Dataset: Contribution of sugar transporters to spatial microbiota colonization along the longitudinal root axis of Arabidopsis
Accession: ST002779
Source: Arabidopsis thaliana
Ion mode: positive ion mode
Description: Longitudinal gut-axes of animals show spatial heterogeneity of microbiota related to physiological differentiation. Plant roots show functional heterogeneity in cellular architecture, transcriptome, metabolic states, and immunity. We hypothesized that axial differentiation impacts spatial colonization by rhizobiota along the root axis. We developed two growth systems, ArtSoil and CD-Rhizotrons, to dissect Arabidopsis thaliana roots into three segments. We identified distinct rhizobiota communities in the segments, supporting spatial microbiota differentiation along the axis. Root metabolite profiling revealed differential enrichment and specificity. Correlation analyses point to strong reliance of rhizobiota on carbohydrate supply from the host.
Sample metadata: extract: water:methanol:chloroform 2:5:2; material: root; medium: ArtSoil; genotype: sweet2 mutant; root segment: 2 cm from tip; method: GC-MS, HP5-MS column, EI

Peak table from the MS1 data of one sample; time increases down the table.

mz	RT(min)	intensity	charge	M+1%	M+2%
334.1	14.75	5.2e3	-	-	-
87.0	14.75	5.1e3	-	-	-
200.0	14.75	5.1e3	-	-	-
84.0	14.75	5.0e3	-	-	-
151.0	14.75	4.9e3	-	-	-
248.1	14.75	4.7e3	-	-	-
141.0	14.75	4.7e3	-	-	-
70.0	14.75	4.5e3	-	-	-
241.1	14.75	4.3e3	-	-	-
85.0	14.75	4.2e3	-	-	-
389.2	14.75	4.2e3	-	-	-
303.1	14.75	4.1e3	-	-	-
257.1	14.75	4.0e3	-	-	-
346.1	14.75	4.0e3	-	-	-
155.0	14.75	4.0e3	-	-	-
168.0	14.75	3.9e3	-	-	-
71.1	14.75	3.8e3	-	-	-
198.1	14.75	3.7e3	-	-	-
391.1	14.75	3.5e3	-	-	-
432.2	14.75	3.4e3	-	-	-
271.1	14.75	3.4e3	-	-	-
61.0	14.75	3.3e3	1	11	-
180.0	14.75	3.2e3	-	-	-
342.1	14.75	3.2e3	-	-	-
360.1	14.75	3.0e3	1	35	-
112.0	14.75	2.8e3	-	-	-
328.1	14.75	2.6e3	-	-	-
434.2	14.75	2.6e3	-	-	-
420.2	14.75	2.6e3	-	-	-
272.1	14.75	2.5e3	-	-	-
379.1	14.75	2.3e3	1	42	-
258.1	14.75	2.1e3	-	-	-
450.2	14.75	2.1e3	1	22	-
523.2	14.75	2.0e3	-	-	-
81.0	14.75	1.9e3	-	-	-
110.0	14.75	1.9e3	-	-	-
405.1	14.75	1.8e3	-	-	-
184.0	14.75	1.7e3	-	-	-
351.1	14.75	1.6e3	-	-	-
363.1	14.75	1.6e3	-	-	-
